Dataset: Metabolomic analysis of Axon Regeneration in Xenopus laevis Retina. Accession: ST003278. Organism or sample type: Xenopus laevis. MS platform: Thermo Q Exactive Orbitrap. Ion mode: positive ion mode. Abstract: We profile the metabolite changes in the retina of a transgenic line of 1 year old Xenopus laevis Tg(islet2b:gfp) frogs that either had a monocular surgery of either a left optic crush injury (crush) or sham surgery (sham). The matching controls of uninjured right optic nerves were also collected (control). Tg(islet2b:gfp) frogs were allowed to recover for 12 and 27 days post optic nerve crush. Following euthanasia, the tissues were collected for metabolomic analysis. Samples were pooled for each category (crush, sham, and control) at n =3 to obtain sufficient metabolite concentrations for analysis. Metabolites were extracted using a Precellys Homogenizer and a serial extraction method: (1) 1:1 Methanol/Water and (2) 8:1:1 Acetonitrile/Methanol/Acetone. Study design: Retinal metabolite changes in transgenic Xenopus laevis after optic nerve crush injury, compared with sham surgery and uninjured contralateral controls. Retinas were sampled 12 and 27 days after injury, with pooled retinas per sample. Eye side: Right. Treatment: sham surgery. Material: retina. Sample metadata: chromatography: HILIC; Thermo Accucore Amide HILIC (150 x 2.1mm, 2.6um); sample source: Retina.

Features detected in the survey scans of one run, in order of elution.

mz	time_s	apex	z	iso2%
556.4403	61	8.6e4	-	-
468.3880	61	8.4e4	-	-
200.2367	61	7.9e4	-	-
546.3980	61	7.9e4	-	-
104.1354	61	7.9e4	-	-
797.5428	61	7.3e4	-	-
600.4657	61	7.1e4	-	-
568.3505	61	6.9e4	-	-
561.4176	61	6.7e4	-	-
305.1561	66	1.5e6	1	-
203.1749	66	1.4e6	1	-
344.2268	66	1.4e6	1	-
353.1442	66	1.4e6	1	-
263.0881	66	1.4e6	1	-
318.2912	66	1.3e6	1	34
324.1501	66	1.3e6	1	-
233.2006	66	1.2e6	1	-
388.2528	66	1.2e6	1	-
300.2007	66	1.2e6	1	-
576.4088	66	1.2e6	1	-
566.3437	66	1.1e6	1	34
532.3827	66	1.1e6	1	-
610.3697	66	1.1e6	1	28
273.1664	66	1.1e6	1	-
118.1226	66	1.1e6	-	-
125.1072	66	1.1e6	1	-
432.2790	66	9.6e5	1	-
261.1301	66	9.5e5	-	-
217.1041	66	9.0e5	-	-
87.1002	66	8.9e5	-	-
132.1017	66	8.9e5	-	-
346.3093	66	8.8e5	1	-
488.3566	66	8.8e5	1	-
620.4349	66	8.6e5	1	-
139.1226	66	8.5e5	-	-
654.3958	66	8.4e5	1	31
100.1123	66	8.3e5	-	-
87.0920	66	7.6e5	-	-
349.1821	66	7.5e5	1	-
522.3176	66	7.1e5	1	26
698.4220	66	7.0e5	1	20
393.2081	66	6.8e5	1	-
587.2729	66	6.6e5	1	32
476.3050	66	6.5e5	1	-
328.2319	66	6.4e5	1	-
597.3381	66	6.1e5	1	-
326.3771	66	6.0e5	-	-
631.2990	66	6.0e5	-	-
284.2057	66	5.9e5	-	-
493.3120	66	5.9e5	1	-
228.2680	66	5.9e5	-	-
318.2782	66	5.8e5	-	-
102.1279	66	5.8e5	-	-
664.4610	66	5.8e5	1	11
553.3119	66	5.8e5	1	-
116.1070	66	5.7e5	-	-
444.3306	66	5.6e5	1	-
95.0607	66	5.5e5	-	-
409.1821	66	5.5e5	-	-
365.1561	66	5.5e5	-	-
111.0917	66	5.4e5	-	-
196.2055	66	5.3e5	1	-
103.0949	66	5.2e5	-	-
527.2731	66	5.1e5	1	24
118.0862	66	5.1e5	-	-
141.1382	66	5.0e5	-	-
641.3642	66	5.0e5	1	-
277.1132	66	4.8e5	-	-
144.9818	66	4.8e5	-	-
331.2080	66	4.8e5	1	-
69.0453	66	4.7e5	-	-
685.3905	66	4.7e5	-	-
675.3249	66	4.6e5	-	-
313.1975	66	4.4e5	-	-
453.2082	66	4.4e5	-	-
155.1441	66	4.3e5	-	-
342.3356	66	4.1e5	-	-
372.2579	66	4.1e5	-	-
708.4871	66	4.1e5	1	-
537.3381	66	4.0e5	1	-
296.2939	66	3.9e5	-	-
81.0452	66	3.9e5	-	-
119.1178	66	3.8e5	-	-
270.2783	66	3.8e5	-	-
478.2915	66	3.8e5	1	17
160.1328	66	3.7e5	-	-
155.1539	66	3.7e5	-	-
366.2910	66	3.7e5	-	-
719.3512	66	3.6e5	-	-
242.2835	66	3.6e5	-	-
516.3879	66	3.6e5	1	-
127.1228	66	3.6e5	-	-
437.2343	66	3.6e5	1	-
571.2992	66	3.5e5	1	19
348.3249	66	3.5e5	-	-
368.4239	66	3.5e5	1	-
497.2345	66	3.4e5	-	-
742.4480	66	3.4e5	1	15
321.1300	66	3.4e5	-	-
130.1588	66	3.4e5	-	-
543.2468	66	3.3e5	-	-
449.2860	66	3.3e5	-	-
520.3313	66	3.3e5	1	-
506.3229	66	3.3e5	1	24
483.2469	66	3.3e5	-	-
581.3641	66	3.2e5	-	-
472.3618	66	3.2e5	1	-
314.3042	66	3.1e5	-	-
509.2861	66	3.1e5	-	-
337.1453	66	3.1e5	-	-
150.1274	66	3.1e5	-	-
153.1382	66	3.0e5	-	-
146.9800	66	3.0e5	-	-
215.1248	66	3.0e5	-	-
338.2597	66	2.9e5	-	-
115.1230	66	2.9e5	-	-
312.2887	66	2.9e5	-	-
114.1277	66	2.8e5	-	-
308.2422	66	2.7e5	-	-
371.0913	66	2.7e5	-	-
121.0162	66	2.7e5	-	-
182.1899	66	2.7e5	-	-
188.1640	66	2.6e5	-	-
240.1798	66	2.4e5	-	-
374.3405	66	2.4e5	-	-
633.2958	66	2.4e5	-	-
462.2964	66	2.4e5	-	-
313.3202	66	2.4e5	-	-
277.1041	66	2.4e5	-	-
106.0458	66	2.4e5	-	-
129.1384	66	2.4e5	-	-
786.4744	66	2.3e5	1	-
481.2606	66	2.3e5	1	-
625.3903	66	2.3e5	-	-
550.3487	66	2.3e5	1	36
330.3144	66	2.3e5	-	-
615.3253	66	2.3e5	1	37
106.0653	66	2.2e5	-	-
123.0790	66	2.2e5	-	-
541.2607	66	2.2e5	-	-
210.1331	66	2.2e5	-	-
416.2840	66	2.2e5	-	-
387.0860	66	2.2e5	-	-
270.3146	66	2.1e5	-	-
729.4166	66	2.1e5	-	-
183.1618	66	2.0e5	-	-
312.3614	66	2.0e5	-	-
233.0779	66	2.0e5	-	-
91.0544	66	2.0e5	-	-
752.5131	66	2.0e5	-	-
368.3511	66	2.0e5	-	-
336.2732	66	1.9e5	-	-
122.0963	66	1.9e5	-	-
763.3781	66	1.9e5	-	-
136.1118	66	1.9e5	-	-
340.3200	66	1.9e5	-	-
251.1845	66	1.9e5	-	-
659.3512	66	1.8e5	-	-
271.2736	66	1.8e5	-	-
174.1484	66	1.7e5	-	-
296.2423	66	1.7e5	-	-
405.2599	66	1.7e5	-	-
564.3569	66	1.6e5	-	-
195.1487	66	1.6e5	-	-
94.0654	66	1.6e5	-	-
302.2834	66	1.6e5	-	-
212.1486	66	1.6e5	-	-
703.3769	66	1.5e5	-	-
439.2210	66	1.5e5	-	-
428.3358	66	1.5e5	1	-
326.2526	66	1.5e5	-	-
158.1536	66	1.5e5	-	-
389.2497	66	1.5e5	-	-
386.2373	66	1.5e5	-	-
71.0820	66	1.5e5	-	-
255.1559	66	1.5e5	-	-
205.1906	66	1.4e5	-	-
208.1174	66	1.4e5	-	-
299.3048	66	1.4e5	-	-
97.0762	66	1.4e5	-	-
272.2939	66	1.4e5	-	-
414.3352	66	1.4e5	-	-
144.1379	66	1.4e5	-	-
195.1223	66	1.4e5	-	-
132.0030	66	1.4e5	-	-
268.2109	66	1.3e5	-	-
202.1795	66	1.3e5	-	-
81.9883	66	1.3e5	-	-
258.2783	66	1.3e5	-	-
594.3751	66	1.3e5	1	-
102.0552	66	1.3e5	-	-
796.5387	66	1.2e5	-	-
525.2864	66	1.2e5	-	-
830.5003	66	1.2e5	-	-
669.4158	66	1.2e5	-	-
368.2880	66	1.2e5	-	-
169.1695	66	1.2e5	-	-
434.2655	66	1.2e5	-	-
400.3045	66	1.2e5	-	-
378.1968	66	1.1e5	-	-
